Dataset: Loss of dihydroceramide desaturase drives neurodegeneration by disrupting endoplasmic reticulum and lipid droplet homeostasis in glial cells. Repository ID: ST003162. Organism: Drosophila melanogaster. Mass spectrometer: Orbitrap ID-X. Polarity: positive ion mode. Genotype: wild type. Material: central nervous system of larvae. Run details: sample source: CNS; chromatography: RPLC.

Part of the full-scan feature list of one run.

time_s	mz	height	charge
940	907.528	8.1e4	1
940	1034.797	5.0e4	-
940	805.492	4.0e4	-
940	901.512	3.8e4	1
940	880.025	3.8e4	-
940	1079.439	3.2e4	-
940	1083.491	2.8e4	-
940	398.762	2.8e4	-
940	1025.624	2.7e4	-
940	759.610	6.7e4	-
940	782.055	2.8e4	-
940	734.593	4.6e4	-
940	647.445	2.9e4	-
940	313.120	2.6e4	-
940	1052.435	2.5e4	-
941	851.635	7.8e4	-
941	843.525	5.0e4	-
941	845.674	1.5e5	-
941	706.562	1.1e5	1
941	860.693	7.1e4	1
941	833.510	1.2e5	-
941	826.492	7.9e4	-
941	1450.074	7.8e4	1
941	964.507	7.4e4	1
941	1008.471	7.2e4	-
941	1470.050	3.9e4	1
941	1035.801	3.7e4	-
942	986.489	9.7e4	1
942	852.639	4.9e4	-
942	840.656	3.6e4	1
942	939.467	2.5e4	-
943	827.495	5.6e4	-
943	917.485	4.3e4	-
943	1030.453	3.4e4	-
943	605.541	3.2e4	-
943	793.633	2.6e4	-
943	1215.767	1.5e5	1
943	1448.068	1.4e5	1
943	1231.742	1.0e5	1
943	889.664	7.9e4	1
943	577.519	7.0e4	-
943	875.648	6.9e4	1
943	1294.906	6.5e4	1
943	854.489	4.5e4	-
943	848.475	4.1e4	1
943	1064.416	3.5e4	-
943	1009.474	3.4e4	-
943	783.573	3.0e4	-
943	1478.042	1.8e5	1
943	1280.890	1.7e5	1
943	1401.987	8.8e4	1
943	774.459	8.3e4	-
943	1266.874	5.2e4	1
943	1322.886	5.1e4	1
943	834.513	3.5e4	-
943	890.460	3.2e4	-
943	763.596	3.2e4	-
944	888.453	1.8e5	-
944	735.474	1.7e5	1
944	735.565	1.4e5	1
944	794.591	4.9e4	1
944	1423.970	4.1e4	-
944	792.430	2.7e4	-
944	766.559	1.3e5	-
944	571.429	2.6e4	-
944	749.532	2.5e4	-
945	866.471	1.4e5	1
945	706.598	9.9e4	1
945	796.441	7.7e4	1
945	728.462	6.6e4	-
945	750.445	4.9e4	-
945	775.463	4.5e4	-
945	690.552	4.3e4	-
945	461.273	4.3e4	-
945	791.449	4.2e4	1
945	1424.973	3.8e4	1
945	691.474	3.4e4	-
945	932.416	9.3e4	1
945	767.562	7.9e4	1
945	802.458	6.4e4	-
945	797.466	6.3e4	1
945	720.614	3.7e4	1
945	771.514	3.6e4	-
945	813.431	3.3e4	-
945	1112.781	2.8e4	-
945	651.567	2.5e4	-
946	714.495	1.2e5	1
946	910.435	1.2e5	1
946	889.456	8.7e4	-
946	694.519	3.7e4	-
946	578.523	3.0e4	-
946	430.364	2.6e4	-
946	503.320	2.6e4	-
946	819.448	1.1e5	1
946	690.471	6.9e4	1
946	926.400	4.6e4	-
946	716.437	4.2e4	1
946	641.475	4.1e4	1
946	537.380	3.3e4	-
946	729.466	2.8e4	-
